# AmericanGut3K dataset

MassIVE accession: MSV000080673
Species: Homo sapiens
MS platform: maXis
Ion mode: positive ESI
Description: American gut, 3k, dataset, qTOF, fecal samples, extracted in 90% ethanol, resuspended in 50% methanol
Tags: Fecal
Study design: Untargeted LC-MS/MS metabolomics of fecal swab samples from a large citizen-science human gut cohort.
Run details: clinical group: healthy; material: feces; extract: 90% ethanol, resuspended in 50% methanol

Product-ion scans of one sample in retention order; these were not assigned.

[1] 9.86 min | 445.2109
190.9019   34%; 266.1552   17%;
281.2467   26%; 305.1631   25%;
339.2238   27%; 399.1807   24%;
399.2437   45%; 400.1953   20%;
427.2946   22%; 443.3354   100%

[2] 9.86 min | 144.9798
121.9650   100%; 123.9626   7%;
124.9723   4%; 131.9597   16%;
144.9823   22%

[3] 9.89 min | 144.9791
85.0365   3%; 121.9650   100%;
123.9615   2%; 131.9604   13%;
144.9804   31%

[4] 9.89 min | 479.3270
87.0416   6%; 98.9830   59%;
99.1155   6%; 116.9931   4%;
124.9357   5%; 133.1030   5%;
267.1667   8%; 311.1409   4%;
311.2914   4%; 312.1332   5%;
431.0398   4%; 436.3600   6%;
441.7962   6%; 477.3044   7%;
479.3236   100%

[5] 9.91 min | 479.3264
87.0442   5%; 98.9826   47%;
124.9362   9%; 133.0840   5%;
268.1691   4%; 309.8724   3%;
311.1382   15%; 361.1651   4%;
431.2441   2%; 435.3904   3%;
436.3506   3%; 477.2575   3%;
477.3014   6%; 479.3277   100%

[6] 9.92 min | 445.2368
147.0627   5%; 191.0865   7%;
199.0643   5%; 225.0417   5%;
227.0599   4%; 299.1589   10%;
308.0180   4%; 353.2254   5%;
357.1949   4%; 378.1353   4%;
398.2939   5%; 399.2315   18%;
425.3228   4%; 443.2954   27%;
443.3309   30%; 445.2397   100%

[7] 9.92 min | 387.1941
227.0905   28%; 271.1018   40%;
341.1883   24%; 347.0018   34%;
359.4265   24%; 367.1434   24%;
369.3079   29%; 385.2455   100%;
385.2743   59%

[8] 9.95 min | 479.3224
98.9831   24%; 99.9845   5%;
124.9379   3%; 133.0859   3%;
175.1327   3%; 203.1243   3%;
227.1789   4%; 267.1672   6%;
270.1350   4%; 311.1291   10%;
312.1378   6%; 422.1753   4%;
435.3559   7%; 439.2324   3%;
476.3214   3%; 477.2311   4%;
477.4091   3%; 479.3238   100%

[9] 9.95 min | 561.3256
126.0769   3%; 175.1329   4%;
203.0963   4%; 264.2573   3%;
282.2455   2%; 282.2800   6%;
288.1836   4%; 299.3074   6%;
309.8093   5%; 310.3118   8%;
311.2932   2%; 415.2288   2%;
457.2777   4%; 469.3126   6%;
512.5855   3%; 515.3242   8%;
516.3285   3%; 518.7112   5%;
528.5074   4%; 539.7793   3%;
547.4630   4%; 558.3865   5%;
559.2671   3%; 559.3780   76%;
559.4538   3%; 559.5117   24%;
561.3256   100%

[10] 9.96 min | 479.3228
98.9847   30%; 116.9913   5%;
124.9284   5%; 140.0715   5%;
140.8984   4%; 267.1743   5%;
285.1295   4%; 311.1356   7%;
312.1319   5%; 367.1155   4%;
383.3141   5%; 420.1449   6%;
420.2249   4%; 435.2847   4%;
435.3183   4%; 436.3538   5%;
436.9720   3%; 437.3694   5%;
465.2148   7%; 477.7498   4%;
479.3252   100%

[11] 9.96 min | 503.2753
154.0542   4%; 162.9969   5%;
240.1492   4%; 267.1234   6%;
269.1373   6%; 284.9766   5%;
311.2917   3%; 353.2332   3%;
415.2296   3%; 457.2749   25%;
458.2835   8%; 501.1294   4%;
501.3240   10%; 501.3651   9%;
503.2828   100%

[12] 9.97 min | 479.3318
87.0353   12%; 90.9731   12%;
98.9821   100%; 99.9879   10%;
116.9931   12%; 124.9397   28%;
169.1991   18%; 267.1746   36%;
268.1742   11%; 272.2438   14%;
283.2578   7%; 299.3059   11%;
311.1330   9%; 360.9236   9%;
409.2818   23%; 419.1580   8%;
432.2451   7%; 435.3143   7%;
435.3646   25%; 436.3608   26%;
474.0187   9%; 477.2973   18%;
477.8032   8%

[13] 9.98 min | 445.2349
82.9448   24%; 87.0512   21%;
106.9637   24%; 116.0778   21%;
218.9103   17%; 299.1488   14%;
341.1923   20%; 342.1979   18%;
371.2258   15%; 399.2379   27%;
443.1823   23%; 443.2959   100%;
443.3311   99%

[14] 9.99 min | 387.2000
100.0796   4%; 156.1241   6%;
177.1025   6%; 245.8117   8%;
251.0092   4%; 283.1595   3%;
319.3309   3%; 341.1691   5%;
341.1949   3%; 358.3084   6%;
385.1858   4%; 385.2508   33%;
387.1960   100%

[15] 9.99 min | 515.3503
87.0539   3%; 171.1365   4%;
184.8864   4%; 215.7773   3%;
256.2598   3%; 269.1726   4%;
274.2693   4%; 282.0900   4%;
322.3051   4%; 342.1449   4%;
345.0550   5%; 395.1909   6%;
446.9900   4%; 447.2590   3%;
452.2591   4%; 457.3454   4%;
458.3147   4%; 471.2555   3%;
477.3293   4%; 512.4915   4%;
513.2138   3%; 513.3237   3%;
513.3533   7%; 513.3994   5%;
513.5071   3%; 515.3524   100%

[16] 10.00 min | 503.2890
208.9140   6%; 437.2423   6%;
457.2704   6%; 459.3525   4%;
496.8436   6%; 501.3004   14%;
501.3362   18%; 501.3737   4%;
503.2819   100%

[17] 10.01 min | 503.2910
172.9803   21%; 334.8877   21%;
357.1893   10%; 387.1933   14%;
399.2306   14%; 400.2458   13%;
417.2242   14%; 433.0071   12%;
442.2211   12%; 457.2303   18%;
457.2726   100%; 461.1530   19%;
472.1035   12%; 484.2665   16%;
487.4835   16%; 501.1932   12%;
501.2340   14%; 501.3716   11%;
501.4477   14%; 501.5204   11%

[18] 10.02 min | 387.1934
80.9471   7%; 131.0272   5%;
161.0249   5%; 284.1497   3%;
330.1928   4%; 339.3472   4%;
341.1917   11%; 342.1914   5%;
343.4182   4%; 346.9868   4%;
368.2558   4%; 369.0080   4%;
385.1787   4%; 385.2566   29%;
387.1972   100%

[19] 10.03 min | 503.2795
195.0971   3%; 236.0696   3%;
273.0938   2%; 295.1368   5%;
322.2338   2%; 327.0287   2%;
332.1741   2%; 365.1979   4%;
380.1400   2%; 399.2297   7%;
411.2789   3%; 433.3428   3%;
434.0072   2%; 443.4266   3%;
454.4209   5%; 457.2792   11%;
495.8554   3%; 500.4683   2%;
500.5138   3%; 501.2365   3%;
501.2766   5%; 501.3232   7%;
501.3737   5%; 501.5327   2%;
503.2833   100%

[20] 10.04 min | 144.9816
121.9655   100%; 131.9604   20%;
144.9798   38%

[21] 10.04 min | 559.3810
87.0423   10%; 124.0832   5%;
145.0943   3%; 153.1656   3%;
235.2051   3%; 285.1236   3%;
300.1342   4%; 324.2549   4%;
331.1765   2%; 369.2339   5%;
457.2646   7%; 480.3257   3%;
513.3862   3%; 516.3240   3%;
527.2521   4%; 533.4258   2%;
541.3539   5%; 556.3705   5%;
556.4156   4%; 557.3119   4%;
557.4393   3%; 557.7123   4%;
559.3817   100%

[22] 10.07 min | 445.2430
109.8944   6%; 125.0199   3%;
169.0452   5%; 176.9921   4%;
322.0189   3%; 331.1505   4%;
375.2991   5%; 380.9814   3%;
399.2275   9%; 430.0919   3%;
443.1416   4%; 443.2540   9%;
443.2973   9%; 443.3330   18%;
445.2395   100%

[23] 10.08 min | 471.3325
187.0326   4%; 275.1010   7%;
283.1745   3%; 287.8943   4%;
341.9472   8%; 353.2769   5%;
401.2156   5%; 409.0727   7%;
412.9749   5%; 427.2623   4%;
454.3403   5%; 468.5397   9%;
469.2243   5%; 469.2960   4%;
471.3273   100%

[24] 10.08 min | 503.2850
207.1254   5%; 318.9949   5%;
335.1738   5%; 365.1923   4%;
381.1840   8%; 399.2270   7%;
434.9529   5%; 437.1823   5%;
438.2126   5%; 439.3858   9%;
445.2536   9%; 457.2743   39%;
460.9474   5%; 498.0329   4%;
500.2394   4%; 501.2219   9%;
501.2699   4%; 501.3051   6%;
501.3484   11%; 503.2826   100%

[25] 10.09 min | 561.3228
124.0858   4%; 125.0828   3%;
147.1172   8%; 183.0631   3%;
200.0881   5%; 282.2840   4%;
299.3095   3%; 310.3111   14%;
322.9844   5%; 457.2631   3%;
473.2797   3%; 490.4228   4%;
491.4532   4%; 494.9593   5%;
497.3304   4%; 515.3194   4%;
516.3191   10%; 537.9848   4%;
557.3549   3%; 558.3985   6%;
558.5013   4%; 559.3785   87%;
559.4329   8%; 559.5085   23%;
561.3243   100%

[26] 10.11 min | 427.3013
80.9471   7%; 131.0402   6%;
151.0297   8%; 162.9955   8%;
344.9524   10%; 365.1383   6%;
389.8508   13%; 425.2967   10%;
427.3024   100%

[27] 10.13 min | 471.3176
80.9490   37%; 185.1336   43%;
219.1241   25%; 219.1430   72%;
283.2491   49%; 284.1234   28%;
304.9721   43%; 422.3615   40%;
425.3311   49%; 431.3061   34%;
468.3459   49%; 469.1922   71%;
469.2607   38%; 469.3061   100%

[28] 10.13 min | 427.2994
90.9780   76%; 171.1351   53%;
180.9183   55%; 190.8938   45%;
263.9737   84%; 291.1598   55%;
295.1594   53%; 367.2873   76%;
424.9811   100%; 425.2083   68%

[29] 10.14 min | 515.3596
124.1143   8%; 209.1828   5%;
392.2193   6%; 411.2709   4%;
441.8033   4%; 447.0150   6%;
450.9405   5%; 457.2853   4%;
459.3173   5%; 467.3493   9%;
469.3040   5%; 474.9843   5%;
512.3720   6%; 512.4969   9%;
512.9174   5%; 513.3327   17%;
513.3830   8%; 515.3566   100%

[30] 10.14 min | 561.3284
87.0431   4%; 124.0881   15%;
167.0669   5%; 226.9506   3%;
282.2834   4%; 283.2625   3%;
310.2816   3%; 310.3167   3%;
327.3478   5%; 393.2061   4%;
401.2376   4%; 457.2804   3%;
503.2919   3%; 515.3279   6%;
516.3212   3%; 547.3406   3%;
558.4215   3%; 558.9973   3%;
559.1479   3%; 559.2634   5%;
559.3178   3%; 559.3806   100%;
559.4704   3%; 559.5142   26%;
561.3245   82%

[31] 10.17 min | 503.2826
87.0459   3%; 98.9177   3%;
141.0677   4%; 147.0764   3%;
237.1474   3%; 269.2292   4%;
392.6669   2%; 399.2328   6%;
400.2353   3%; 415.2265   3%;
424.4788   3%; 437.1999   3%;
457.2710   7%; 458.2712   5%;
459.3313   2%; 463.0110   5%;
500.5236   4%; 501.3173   3%;
501.3737   10%; 503.2804   100%

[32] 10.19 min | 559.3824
87.0432   7%; 124.0843   4%;
125.0923   4%; 177.1013   3%;
203.1323   5%; 227.2015   5%;
245.1483   5%; 254.9803   4%;
261.1752   4%; 388.9911   3%;
395.2040   4%; 399.2361   7%;
411.2713   5%; 423.1952   3%;
458.2810   4%; 469.3090   4%;
514.9605   3%; 515.0587   3%;
515.1250   4%; 515.3145   9%;
516.3226   11%; 543.3724   3%;
556.3504   3%; 556.3893   6%;
557.3997   16%; 557.4381   4%;
559.3815   100%

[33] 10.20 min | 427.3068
133.9924   6%; 190.8898   6%;
237.1112   8%; 287.2707   6%;
327.1379   7%; 333.7861   8%;
369.2337   6%; 369.9950   6%;
383.2484   5%; 425.4850   12%;
427.3046   100%

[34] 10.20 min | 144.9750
121.9636   100%; 122.9691   2%;
131.9637   13%

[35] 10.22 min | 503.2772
115.9593   5%; 168.0745   3%;
178.1129   5%; 277.1118   6%;
302.0368   4%; 323.1092   8%;
357.2609   4%; 369.2169   5%;
404.2320   4%; 411.2595   3%;
412.2905   9%; 418.9828   6%;
438.2357   7%; 457.2731   10%;
458.2793   11%; 499.6758   5%;
501.2924   4%; 501.3435   11%;
501.3788   3%; 503.2821   100%

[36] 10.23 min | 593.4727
158.9612   5%; 180.9038   7%;
203.1210   6%; 213.1226   13%;
231.1648   8%; 256.2038   10%;
259.0232   7%; 283.2862   8%;
285.2689   6%; 337.1608   8%;
349.2018   8%; 422.9679   5%;
426.9900   5%; 443.3719   5%;
554.8918   6%; 565.7886   9%;
574.5892   5%; 590.3632   12%;
590.4279   6%; 590.4657   6%;
591.3535   13%; 591.7416   5%;
593.4792   100%

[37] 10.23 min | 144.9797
121.9653   100%; 123.9631   2%;
131.9592   16%; 132.9608   3%;
144.9809   32%

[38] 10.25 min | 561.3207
87.0893   5%; 106.9637   3%;
226.9521   2%; 267.1688   2%;
296.0536   3%; 310.3110   5%;
331.8430   2%; 399.2079   2%;
405.2129   2%; 451.2622   4%;
457.2868   4%; 466.7654   3%;
474.9828   3%; 515.3173   9%;
516.3116   4%; 521.7538   2%;
532.3691   2%; 536.3715   3%;
538.8986   2%; 540.9504   2%;
555.8516   4%; 557.6833   2%;
558.3757   5%; 558.7722   3%;
559.2202   2%; 559.3801   100%;
559.5183   34%; 561.3257   92%

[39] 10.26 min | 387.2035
82.9455   13%; 133.0867   16%;
168.0773   19%; 251.1733   26%;
283.1470   42%; 324.9659   12%;
331.0999   24%; 341.1951   55%;
342.1926   16%; 382.4638   12%;
385.2161   16%; 385.2588   100%;
385.3552   12%

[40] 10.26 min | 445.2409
175.1256   7%; 201.0589   4%;
308.9963   5%; 341.1930   4%;
342.1895   4%; 399.2242   5%;
401.1942   6%; 417.2368   6%;
422.9755   4%; 443.2463   3%;
443.3056   12%; 445.2411   100%

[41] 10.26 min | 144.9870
92.8535   5%; 121.9649   100%;
131.9611   12%

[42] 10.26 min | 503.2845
168.0800   4%; 174.0493   4%;
196.8595   4%; 282.2762   4%;
287.3339   5%; 310.3322   3%;
365.9836   6%; 381.1699   5%;
399.2382   4%; 416.7917   4%;
436.9724   6%; 437.2548   3%;
458.2683   4%; 459.8211   6%;
484.0281   3%; 500.4018   5%;
501.3080   8%; 501.3678   6%;
503.2837   100%

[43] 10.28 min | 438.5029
98.9836   87%; 116.9923   9%;
140.0633   7%; 186.1055   9%;
203.1290   7%; 242.2885   8%;
268.1836   11%; 320.1962   8%;
436.3016   8%; 438.5027   100%

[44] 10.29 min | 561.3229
125.0433   5%; 158.9651   2%;
160.9617   3%; 194.0116   2%;
225.1053   4%; 226.1124   3%;
243.0839   4%; 319.2715   3%;
377.3469   4%; 438.2026   3%;
470.3329   3%; 479.2396   2%;
490.9762   3%; 507.3131   5%;
517.3243   2%; 518.9738   2%;
558.4402   5%; 558.8846   3%;
559.0677   3%; 559.2937   3%;
559.3862   96%; 559.5189   31%;
561.3265   100%

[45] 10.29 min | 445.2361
80.9448   3%; 217.1230   4%;
231.1841   6%; 327.2045   4%;
337.1770   3%; 341.1909   5%;
375.0014   3%; 376.9352   3%;
399.2248   10%; 443.2951   22%;
443.3411   14%; 445.2400   100%

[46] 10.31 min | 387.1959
132.9945   4%; 193.0488   6%;
287.1857   6%; 305.0798   6%;
328.2067   5%; 340.3502   4%;
341.1930   6%; 342.2081   5%;
344.3819   4%; 385.2144   4%;
385.2544   36%; 385.2903   9%;
387.1983   100%

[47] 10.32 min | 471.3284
113.0559   3%; 141.0386   4%;
171.1385   4%; 229.1600   4%;
231.2132   4%; 336.9780   3%;
349.2126   3%; 400.9510   3%;
401.0114   6%; 404.9712   4%;
405.0082   3%; 412.9642   4%;
422.9341   7%; 429.9746   4%;
430.6787   3%; 435.2067   2%;
451.3240   4%; 468.5411   5%;
469.3185   3%; 469.3737   4%;
469.5388   2%; 471.3294   100%

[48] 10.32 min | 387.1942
287.1555   8%; 316.9729   5%;
321.0977   5%; 341.1901   12%;
369.0929   7%; 384.3607   5%;
385.2489   27%; 385.3027   5%;
387.1992   100%

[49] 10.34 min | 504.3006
173.0766   20%; 228.0598   25%;
275.0900   28%; 283.3152   21%;
301.1691   24%; 336.9799   25%;
337.2386   18%; 399.2391   22%;
400.2271   18%; 418.9768   25%;
420.9410   24%; 437.0016   25%;
437.2389   20%; 457.2799   100%;
458.2237   19%; 461.2423   20%;
463.9801   18%; 501.3397   23%;
501.3748   17%; 502.3452   23%;
502.5009   20%

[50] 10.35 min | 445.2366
82.9428   3%; 159.0777   4%;
264.1043   5%; 295.1994   3%;
353.2228   4%; 378.9959   4%;
391.2222   5%; 399.2299   5%;
400.2557   6%; 401.0981   4%;
443.0085   4%; 443.3371   5%;
445.2375   100%

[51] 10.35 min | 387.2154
158.9557   11%; 185.0151   13%;
216.9123   12%; 243.0990   22%;
282.1646   15%; 283.1624   15%;
341.1998   22%; 343.1904   16%;
347.1665   12%; 384.8476   17%;
385.2488   100%; 385.2989   27%
